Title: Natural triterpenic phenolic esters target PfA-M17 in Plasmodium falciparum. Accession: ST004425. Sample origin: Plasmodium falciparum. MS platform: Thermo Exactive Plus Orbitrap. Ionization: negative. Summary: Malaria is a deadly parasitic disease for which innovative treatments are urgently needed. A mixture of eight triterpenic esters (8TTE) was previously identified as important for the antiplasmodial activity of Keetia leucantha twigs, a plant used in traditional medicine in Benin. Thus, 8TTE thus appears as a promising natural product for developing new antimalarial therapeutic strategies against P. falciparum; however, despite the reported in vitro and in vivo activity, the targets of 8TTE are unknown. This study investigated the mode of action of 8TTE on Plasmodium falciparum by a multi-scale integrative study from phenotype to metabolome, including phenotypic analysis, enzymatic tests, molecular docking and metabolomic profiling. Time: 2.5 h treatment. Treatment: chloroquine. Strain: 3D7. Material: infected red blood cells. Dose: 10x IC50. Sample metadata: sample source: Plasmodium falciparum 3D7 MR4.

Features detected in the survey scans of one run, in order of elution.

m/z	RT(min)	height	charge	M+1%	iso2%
457.326	18.69	8.2e5	-	-	-
396.273	18.69	7.6e5	-	-	-
453.331	18.69	7.3e5	-	-	-
551.440	18.69	7.0e5	-	-	-
353.047	18.69	4.5e5	-	-	-
408.273	18.69	4.0e5	-	-	-
424.305	18.70	3.5e6	1	26	-
425.337	18.70	1.9e6	1	29	-
357.274	18.70	1.9e6	1	22	-
439.352	18.70	1.5e6	1	27	-
384.274	18.70	1.1e6	1	22	34
484.337	18.70	1.1e6	1	26	-
451.316	18.70	9.8e5	1	22	-
515.367	18.70	9.7e5	-	-	-
356.279	18.70	9.6e5	-	-	-
442.315	18.70	9.3e5	-	-	-
483.342	18.70	8.1e5	-	-	-
315.179	18.70	7.7e5	-	-	-
427.315	18.70	6.6e5	-	-	-
440.300	18.70	6.5e5	-	-	-
476.321	18.70	6.5e5	-	-	-
423.321	18.70	6.3e5	-	-	-
467.383	18.70	5.6e5	-	-	-
556.394	18.70	5.1e5	-	-	-
268.227	18.70	5.1e5	-	-	-
528.371	18.70	4.8e5	-	-	-
468.342	18.70	4.6e5	-	-	-
317.195	18.70	4.4e5	-	-	-
414.248	18.70	3.9e5	-	-	-
309.180	18.70	3.9e5	-	-	-
481.326	18.71	4.0e6	1	29	-
352.248	18.71	3.5e6	1	20	-
426.321	18.71	2.4e6	1	24	-
428.299	18.71	2.2e6	1	22	-
467.310	18.71	1.8e6	1	28	-
412.305	18.71	1.7e6	1	27	-
382.258	18.71	1.6e6	1	23	-
305.172	18.71	1.4e6	-	-	-
521.357	18.71	1.4e6	1	25	-
410.289	18.71	1.3e6	1	23	-
439.316	18.71	1.2e6	-	-	-
438.284	18.71	8.7e5	-	-	-
303.191	18.71	7.7e5	-	-	-
464.311	18.71	5.8e5	-	-	-
465.367	18.71	5.5e5	-	-	-
545.451	18.71	5.4e5	-	-	-
463.352	18.71	4.8e5	-	-	-
638.544	18.71	4.5e5	-	-	-
404.240	18.71	4.2e5	-	-	-
441.367	18.71	3.9e5	-	-	-
438.104	18.71	3.9e5	-	-	-
426.284	18.71	3.9e5	-	-	-
312.227	18.71	3.8e5	-	-	-
346.222	18.72	3.4e6	1	19	-
519.341	18.72	3.1e6	1	28	-
557.378	18.72	2.4e6	1	31	-
458.310	18.72	2.3e6	1	23	-
306.133	18.72	2.3e6	1	16	-
441.331	18.72	2.3e6	1	25	-
297.169	18.72	1.9e6	1	18	-
469.326	18.72	1.5e6	1	28	42
399.284	18.72	1.4e6	1	20	-
531.399	18.72	1.4e6	1	28	-
540.399	18.72	1.3e6	1	26	-
498.353	18.72	1.3e6	1	27	-
457.399	18.72	9.1e5	-	-	-
296.176	18.72	8.7e5	-	-	-
505.326	18.72	8.3e5	-	-	-
539.477	18.72	6.5e5	-	-	-
328.248	18.72	6.4e5	-	-	-
394.294	18.72	6.4e5	-	-	-
346.183	18.72	6.3e5	-	-	-
536.368	18.72	6.0e5	-	-	-
436.305	18.72	5.9e5	-	-	-
254.211	18.72	5.7e5	-	-	-
425.300	18.72	5.5e5	-	-	-
331.230	18.72	5.5e5	-	-	-
423.284	18.72	5.2e5	-	-	-
384.310	18.72	4.2e5	-	-	-
363.227	18.72	4.1e5	-	-	-
544.347	18.72	3.9e5	-	-	-
537.352	18.73	3.5e6	1	31	-
257.186	18.73	2.9e6	1	15	-
482.358	18.73	7.5e5	-	-	-
266.211	18.73	6.4e5	-	-	-
341.206	18.73	6.4e5	-	-	-
314.151	18.73	5.4e5	-	-	-
383.290	18.74	2.5e6	1	23	-
575.367	18.74	1.8e6	1	33	-
398.253	18.74	5.2e5	-	-	-
350.232	18.74	4.7e5	-	-	-
359.206	18.74	4.1e5	-	-	-
613.404	18.75	2.3e6	1	37	-
554.378	18.75	1.6e6	1	32	-
579.399	18.75	1.1e6	1	35	-
358.203	18.75	9.7e5	-	-	-
577.383	18.75	6.7e5	-	-	-
253.143	18.75	5.5e5	-	-	-
581.378	18.75	5.4e5	-	-	-
592.393	18.75	5.2e5	-	-	-
